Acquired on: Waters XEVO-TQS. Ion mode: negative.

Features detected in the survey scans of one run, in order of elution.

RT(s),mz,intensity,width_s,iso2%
9,350.244,8.4e5,16,-
9,472.791,7.3e5,18,-
11,179.114,1.1e6,34,-
11,341.395,7.2e5,12,-
13,313.518,9.4e5,18,-
13,465.007,7.5e5,12,-
15,614.956,1.3e6,26,-
15,108.512,1.3e6,44,-
17,134.930,1.2e6,30,-
19,394.886,8.8e5,18,-
21,151.100,1.3e6,22,-
21,450.504,1.3e6,34,-
21,292.759,9.3e5,18,-
23,255.832,1.0e6,20,-
23,134.797,1.0e6,46,-
25,614.889,9.3e5,34,-
25,398.944,8.8e5,14,-
27,296.951,1.3e6,16,-
27,306.864,1.1e6,12,-
27,306.798,6.9e5,22,-
29,422.163,1.3e6,34,-
29,484.965,1.0e6,16,-
35,334.808,1.2e6,14,-
35,366.743,8.0e5,28,-
37,313.052,1.1e6,22,-
37,337.070,1.0e6,18,-
37,110.442,9.7e5,18,-
37,297.084,8.7e5,22,-
39,108.379,1.3e6,14,-
39,421.098,1.0e6,22,-
39,308.993,7.6e5,18,-
39,134.464,7.5e5,12,-
41,422.229,1.1e6,18,-
43,306.997,1.3e6,16,-
43,380.781,1.1e6,16,-
43,336.804,9.5e5,14,-
43,151.033,8.0e5,14,-
43,117.163,7.6e5,18,-
45,152.098,1.1e6,30,-
45,134.597,1.1e6,10,-
45,152.031,1.0e6,32,-
45,352.838,9.5e5,14,-
47,110.774,1.3e6,12,-
47,169.066,1.2e6,36,-
47,266.611,1.2e6,32,-
47,135.995,1.0e6,18,-
49,265.147,1.3e6,24,-
49,382.777,1.3e6,18,-
51,231.480,1.2e6,12,-
55,108.712,1.3e6,20,-
55,355.034,1.2e6,22,-
55,341.062,9.8e5,12,-
57,403.734,9.7e5,14,-
59,585.220,1.3e6,36,-
59,258.028,1.3e6,12,-
59,257.562,1.2e6,18,-
59,412.117,1.2e6,30,-
59,402.670,1.2e6,16,-
59,432.275,1.1e6,10,-
59,556.614,9.6e5,20,-
59,187.897,7.3e5,18,-
61,558.210,8.3e5,16,-
63,528.341,1.2e6,24,-
65,558.277,1.3e6,28,-
65,585.419,1.1e6,20,-
65,586.018,9.3e5,32,-
67,556.082,1.3e6,22,-
69,422.163,8.3e5,18,-
73,586.883,1.0e6,18,-
73,403.335,9.1e5,16,-
73,556.680,6.0e5,14,-
75,586.284,1.3e6,26,-
75,134.797,9.4e5,12,-
75,264.814,8.7e5,14,-
75,614.756,8.6e5,16,-
75,293.025,7.3e5,42,-
75,585.885,7.1e5,18,-
77,168.866,1.1e6,12,-
77,594.200,1.1e6,26,-
77,587.548,9.2e5,14,-
77,405.065,7.9e5,22,-
77,538.186,7.8e5,16,-
79,120.623,8.4e5,18,-
79,404.533,6.1e5,8,-
81,432.076,1.1e6,20,-
81,556.481,9.5e5,20,-
83,110.841,1.3e6,42,-
83,530.403,1.1e6,14,-
83,530.004,1.0e6,22,-
85,267.010,1.3e6,30,-
85,321.235,1.3e6,18,-
85,231.879,1.2e6,14,-
85,168.667,1.1e6,24,-
85,558.344,1.0e6,36,-
87,584.820,1.3e6,20,-
87,475.186,1.2e6,20,-
87,266.944,1.2e6,14,-
87,266.877,8.2e5,14,-
89,528.208,1.3e6,36,-
89,584.022,1.2e6,38,-
